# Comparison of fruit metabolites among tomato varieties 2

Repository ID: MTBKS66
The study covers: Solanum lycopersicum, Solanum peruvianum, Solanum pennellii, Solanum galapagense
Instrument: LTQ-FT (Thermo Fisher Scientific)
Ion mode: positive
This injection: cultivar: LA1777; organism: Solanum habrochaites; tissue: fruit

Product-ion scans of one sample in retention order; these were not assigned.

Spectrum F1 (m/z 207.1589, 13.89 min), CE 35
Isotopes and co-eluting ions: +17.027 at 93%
89.0798:220
133.1286:515
145.1495:332
151.0573:1000
189.0721:81

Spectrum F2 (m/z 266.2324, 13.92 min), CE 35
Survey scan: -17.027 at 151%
137.9866:45
166.0394:107
174.1465:47
202.0183:450
203.0435:59
220.1386:51
220.9632:73
222.0973:47
238.0234:1000
243.1847:96
248.2376:291
249.1984:127
256.9932:115
257.9944:67

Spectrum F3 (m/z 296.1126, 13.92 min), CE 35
145.0459:100
200.9749:63
229.9146:88
239.9246:42
250.2736:349
251.0865:350
257.7288:52
264.1986:51
273.2557:63
274.2937:53
278.0929:1000
287.1443:403
287.8513:43

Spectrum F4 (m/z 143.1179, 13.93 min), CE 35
102.0068:490
125.1390:1000
134.1581:44

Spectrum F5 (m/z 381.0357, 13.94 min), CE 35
293.1065:89
305.2447:81
311.9738:302
312.9366:1000
363.1811:73
364.2348:102

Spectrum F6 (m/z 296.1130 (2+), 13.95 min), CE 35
145.0958:167
215.2381:138
250.0993:142
251.1710:274
259.8628:63
264.1901:74
265.2798:56
272.9774:96
278.1273:362
287.1329:613
429.2521:1000

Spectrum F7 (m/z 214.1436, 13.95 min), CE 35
70.0652:1000

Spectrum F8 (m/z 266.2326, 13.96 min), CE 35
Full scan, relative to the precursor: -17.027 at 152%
119.1119:63
136.1508:49
166.0701:144
174.1371:52
202.1268:417
205.8429:56
230.0351:62
237.9127:1000
238.9646:95
245.8300:47
249.3042:55
257.0488:223

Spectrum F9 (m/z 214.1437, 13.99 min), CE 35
70.0941:1000

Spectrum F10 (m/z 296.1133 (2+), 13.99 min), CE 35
145.0219:49
215.2093:101
240.0686:86
250.0630:194
251.2134:245
259.7861:87
262.1802:63
263.8242:70
272.8440:163
278.1908:208
287.0859:1000
287.9949:63
428.5545:70
429.3383:325

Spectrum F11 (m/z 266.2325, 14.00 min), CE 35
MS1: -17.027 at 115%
136.0746:216
165.9634:119
166.9529:70
174.0087:67
193.1403:91
194.1553:65
202.0808:728
222.8116:64
238.0213:1000
248.2017:260
249.0237:180
257.2115:395

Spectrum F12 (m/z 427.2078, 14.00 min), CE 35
145.0604:83
177.1141:604
248.1713:309
265.1796:1000
410.1429:142

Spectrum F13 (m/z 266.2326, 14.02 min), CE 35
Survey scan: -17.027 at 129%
136.1635:304
166.0405:74
167.1255:148
173.9057:90
176.9380:50
193.2254:101
194.1119:101
195.0014:51
202.0184:628
202.9507:52
220.1969:54
223.0169:53
234.9534:50
237.9850:1000
239.0377:111
248.1469:349
249.1265:258
250.7521:86
260.2450:66

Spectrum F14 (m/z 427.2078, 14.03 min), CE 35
145.1722:68
177.1680:601
248.2761:328
265.2211:1000
410.2024:129

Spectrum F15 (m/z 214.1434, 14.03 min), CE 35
70.0960:1000

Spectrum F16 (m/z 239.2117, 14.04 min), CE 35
88.0102:82
108.9796:57
133.0860:394
137.8976:63
152.1389:125
157.1595:71
164.1927:96
168.9050:48
169.9220:80
181.0681:100
193.0692:249
193.9890:155
195.1926:174
198.0343:291
199.1581:54
208.2005:100
211.0365:165
216.2594:98
218.2237:136
219.9525:235
221.1001:1000
222.1394:171
223.0024:169
225.1037:54
230.2565:219
232.2736:123
232.9785:460
233.8751:75

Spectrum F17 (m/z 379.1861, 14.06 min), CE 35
132.0649:93
182.2113:49
199.1530:502
201.2444:55
217.2776:42
309.9429:345
310.9406:1000

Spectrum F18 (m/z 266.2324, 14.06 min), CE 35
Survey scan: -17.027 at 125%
136.1354:127
137.9064:45
166.1687:92
167.0788:77
171.0330:44
174.0908:103
193.9012:58
195.0585:79
201.9746:497
203.1369:43
211.1763:44
220.1585:49
222.2250:68
225.0665:51
237.9707:1000
238.9340:41
248.2209:241
249.2227:279
251.0372:84
256.7642:77

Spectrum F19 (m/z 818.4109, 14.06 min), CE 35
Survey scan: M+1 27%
472.2118:82
571.1548:46
642.4958:49
666.0247:192
680.0190:594
688.0068:121
722.5091:171
735.7513:52
736.5667:682
744.3051:70
744.9540:61
769.3214:45
778.0134:604
786.6025:1000
800.7025:100
801.5749:176
808.2559:42

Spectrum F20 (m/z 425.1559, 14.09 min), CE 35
160.1316:1000
177.1187:277
184.2014:156
202.1698:224
226.1021:49
268.1645:42
339.1198:181
354.2160:45
364.0564:206
372.1182:202
381.2307:64
390.0701:172
407.1522:46
408.1108:469

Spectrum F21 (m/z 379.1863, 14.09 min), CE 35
182.1854:54
199.1780:499
217.2438:46
309.9134:304
310.9132:1000

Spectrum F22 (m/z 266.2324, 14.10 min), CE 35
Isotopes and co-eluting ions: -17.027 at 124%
167.0632:149
174.0340:80
195.2227:56
202.0315:526
203.1216:63
220.2480:41
238.0268:1000
249.2274:282
251.0456:101
257.0537:193
257.9221:58
260.2588:173

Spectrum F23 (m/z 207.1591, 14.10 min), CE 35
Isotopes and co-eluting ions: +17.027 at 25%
89.0670:188
133.0887:500
145.0742:349
151.0261:1000
189.0525:91

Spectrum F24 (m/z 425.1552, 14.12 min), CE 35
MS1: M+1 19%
160.1192:1000
177.1255:247
184.1404:135
202.0341:203
226.1481:59
339.1679:200
364.1846:182
372.0710:168
381.2439:88
390.1758:143
407.3253:74
408.1523:433

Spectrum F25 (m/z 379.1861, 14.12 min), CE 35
199.1634:348
309.9858:329
310.9793:1000

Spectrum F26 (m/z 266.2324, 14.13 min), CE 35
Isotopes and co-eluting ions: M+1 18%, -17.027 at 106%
138.1390:70
165.9310:129
167.1736:126
173.8772:70
194.1590:74
202.0591:738
203.0377:46
206.0121:48
220.1412:61
223.1738:58
230.0168:47
237.9333:1000
239.0090:69
248.1425:128
249.2509:51
258.1946:95
260.0771:49

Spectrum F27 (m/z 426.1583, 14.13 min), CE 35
160.1366:1000
161.1624:962
177.0571:308
178.1210:291
184.1453:108
185.1857:182
202.1555:186
203.1999:286
227.2150:99
339.3706:82
340.2492:333
355.1938:69
364.1709:77
365.1580:369
373.2300:421
379.0848:45
382.1124:116
390.3312:45
391.1996:288
408.0886:153
409.0706:944

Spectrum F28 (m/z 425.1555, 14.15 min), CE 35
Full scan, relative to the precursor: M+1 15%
160.0981:1000
177.1663:260
184.1788:145
202.1334:208
226.0421:69
339.1845:205
364.0782:194
372.1407:197
381.2341:75
390.2286:139
407.3094:94
408.1036:447

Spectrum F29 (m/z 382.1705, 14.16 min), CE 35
220.1209:1000
313.9048:759

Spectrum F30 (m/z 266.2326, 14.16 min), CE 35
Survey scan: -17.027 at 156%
166.0754:142
167.0892:100
173.9820:70
195.1996:55
201.9925:635
220.1621:126
222.0020:46
223.0514:40
224.1944:60
225.0218:45
237.9603:1000
238.8936:51
248.1548:190
249.0686:264
250.1511:62
257.1810:163

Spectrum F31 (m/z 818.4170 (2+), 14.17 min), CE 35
472.2832:70
571.1987:43
642.3178:53
665.8173:109
666.4794:42
680.0784:411
688.0291:74
722.5163:90
727.5366:42
735.8463:67
736.5120:545
744.4937:136
777.4832:79
778.1031:381
786.6313:1000
800.6204:60
801.3633:89
802.0424:56
994.3101:118
1065.3904:181
1066.5215:75
1164.4668:339
1165.4893:167
1221.4429:148
1222.5369:66
1358.6268:60

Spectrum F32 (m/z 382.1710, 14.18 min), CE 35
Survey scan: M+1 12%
220.1491:1000
313.3785:112
313.9856:499

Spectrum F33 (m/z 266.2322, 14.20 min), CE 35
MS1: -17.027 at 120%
138.1367:48
164.0253:43
166.2042:122
167.1636:170
174.1262:47
200.0541:42
202.0498:525
219.9782:69
222.2043:96
237.9919:1000
239.0462:118
248.1521:307
249.1759:126
257.1083:111
257.8326:138

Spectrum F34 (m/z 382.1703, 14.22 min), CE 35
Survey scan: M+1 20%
220.1438:596
313.9077:1000
364.1734:73
365.2038:58

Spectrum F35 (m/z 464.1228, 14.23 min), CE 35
213.0979:50
284.9416:115
302.0544:1000

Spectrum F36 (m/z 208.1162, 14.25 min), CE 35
70.0950:45
112.1210:47
138.1156:254
148.1287:214
150.1507:130
151.0269:302
152.1435:469
162.0813:334
166.0782:322
166.9913:1000
180.2293:74
184.1933:50
185.0189:154
190.0759:443

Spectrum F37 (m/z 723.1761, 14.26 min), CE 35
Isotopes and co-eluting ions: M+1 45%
311.2758:47
381.2509:56
439.6965:62
494.7595:78
495.7100:50
531.1746:73
532.0986:92
543.1273:87
592.3812:55
621.3187:135
642.2354:53
647.9997:151
648.9507:138
659.3469:68
663.1939:108
664.4675:116
666.8513:46
668.6865:104
678.9407:122
687.4800:53
704.9986:1000
706.3244:76

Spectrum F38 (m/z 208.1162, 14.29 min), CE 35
88.9333:145
90.1282:101
104.1303:57
121.1637:243
133.1696:243
138.0922:379
146.0999:309
148.1855:190
149.1936:190
151.0839:261
152.1432:597
162.1372:225
166.0692:297
166.9243:1000
179.1256:66
180.1085:170
184.9778:249
190.0166:718
191.0986:49
193.0568:95
202.1092:156

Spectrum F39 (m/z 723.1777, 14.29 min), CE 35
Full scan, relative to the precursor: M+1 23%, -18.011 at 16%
293.0565:54
320.8806:44
339.2540:122
355.3383:72
412.9375:47
420.3013:142
531.2055:94
544.0921:55
548.9599:67
561.1087:246
562.2209:70
594.3127:87
608.8458:40
633.3338:96
642.4064:128
643.3414:42
658.9379:41
680.1835:96
705.3978:1000

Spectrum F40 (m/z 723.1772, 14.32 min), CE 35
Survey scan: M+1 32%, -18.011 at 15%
371.1083:67
529.1976:72
530.7571:58
561.6260:68
631.6315:134
649.2167:128
659.0249:51
669.8647:116
676.8853:173
679.8256:115
688.2324:69
705.1658:1000
707.6968:334

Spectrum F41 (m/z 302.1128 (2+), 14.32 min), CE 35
145.0834:143
221.1181:143
441.1797:1000

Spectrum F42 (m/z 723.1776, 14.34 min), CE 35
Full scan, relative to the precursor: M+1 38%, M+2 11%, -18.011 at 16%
265.1892:105
353.0635:84
367.0765:273
371.1562:104
392.1925:116
513.1398:514
531.2924:289
533.0668:345
540.3854:75
543.2322:178
548.9383:553
561.0609:133
561.7764:269
618.1064:65
625.6409:167
630.0937:61
639.3331:82
640.2443:333
642.6920:233
643.6949:76
647.1499:145
651.4627:86
679.5716:62
680.5099:362
694.0293:211
701.2704:302
704.7368:1000
705.4326:581

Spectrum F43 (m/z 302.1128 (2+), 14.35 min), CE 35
144.9872:144
221.0856:124
441.1144:1000

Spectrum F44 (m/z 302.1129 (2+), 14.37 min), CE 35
145.1270:151
221.1713:113
284.1240:42
293.1907:55
441.1434:1000

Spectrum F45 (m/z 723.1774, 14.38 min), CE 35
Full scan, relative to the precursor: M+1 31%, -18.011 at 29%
296.3237:59
321.9311:207
353.1615:57
362.3146:66
437.4738:195
456.1991:82
470.5175:363
472.4965:91
476.3503:153
485.1542:72
497.1487:84
514.3333:48
542.1089:124
543.3187:139
544.0422:132
554.7106:157
586.2686:537
624.2155:204
629.6669:464
631.3329:455
633.1917:553
666.7525:180
680.1085:574
680.8048:60
687.1387:82
704.6742:1000
705.4346:551
713.8123:282

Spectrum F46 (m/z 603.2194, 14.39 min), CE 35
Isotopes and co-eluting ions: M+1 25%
441.1078:1000

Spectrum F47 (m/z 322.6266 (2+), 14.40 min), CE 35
234.0046:343
247.3803:135
248.5047:289
249.2878:129
252.4965:215
254.1313:750
256.1492:203
257.3582:203
263.0884:164
277.1230:141
279.1465:262
284.4473:240
286.2719:273
294.1122:144
295.1597:212
299.1422:181
301.3003:155
304.1212:817
305.2197:970
310.5772:199
313.4179:1000
314.1765:184
358.4745:179
386.7733:134
418.4805:168
439.3245:204
513.2020:658
514.0368:156

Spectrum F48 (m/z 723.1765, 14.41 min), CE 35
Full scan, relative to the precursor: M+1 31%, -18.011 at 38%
261.1942:82
356.9468:134
365.2293:96
367.2047:182
369.0912:108
453.2319:125
464.3611:131
473.4395:75
476.1647:154
490.4855:232
513.3009:233
527.8502:220
531.0909:176
537.5246:107
543.4395:92
560.1523:275
560.9410:387
562.2494:125
572.5582:68
577.3972:66
580.3375:67
630.3441:67
631.9811:96
642.3049:274
677.0441:139
680.5141:99
688.8190:84
704.8836:1000

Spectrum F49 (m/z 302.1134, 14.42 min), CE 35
97.0995:150
116.1170:58
127.1626:317
130.0776:79
145.0239:798
147.1770:99
162.9868:82
181.1489:406
184.1251:44
212.2290:45
221.0660:578
228.1268:54
229.1913:40
235.2159:45
239.2227:98
244.1458:66
256.2796:91
257.9898:45
260.9144:56
266.1165:699
266.8713:200
275.1943:566
279.8381:67
284.1265:1000
285.2379:255
286.3434:54
293.0466:921
293.7505:322

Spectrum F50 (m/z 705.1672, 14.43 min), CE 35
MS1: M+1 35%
267.2941:150
288.9766:302
307.0433:407
319.2931:402
320.3224:154
327.7598:253
353.2573:707
358.3489:184
457.0035:205
469.3367:161
496.8809:181
503.4067:156
512.9722:1000
519.4180:351
524.9343:797
531.0956:386
542.6871:350
543.9190:464
553.6215:246
559.5274:159
566.9642:210
613.8294:203
631.3052:259
642.1782:476
669.8756:198
682.4037:143
687.1769:575
696.0936:409

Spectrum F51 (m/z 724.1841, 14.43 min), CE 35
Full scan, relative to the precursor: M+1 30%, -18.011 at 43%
313.2933:283
475.2039:122
513.4842:209
514.2360:65
527.3922:152
530.0416:116
531.0901:258
532.1994:70
545.2162:115
547.1674:371
562.9641:98
571.2239:117
593.4595:62
609.6324:438
610.6754:157
615.5207:105
632.9420:378
636.2129:121
649.9104:1000
662.2625:828
663.3719:76
692.2338:126
698.5331:289
701.1743:386
705.2681:224
706.1276:903
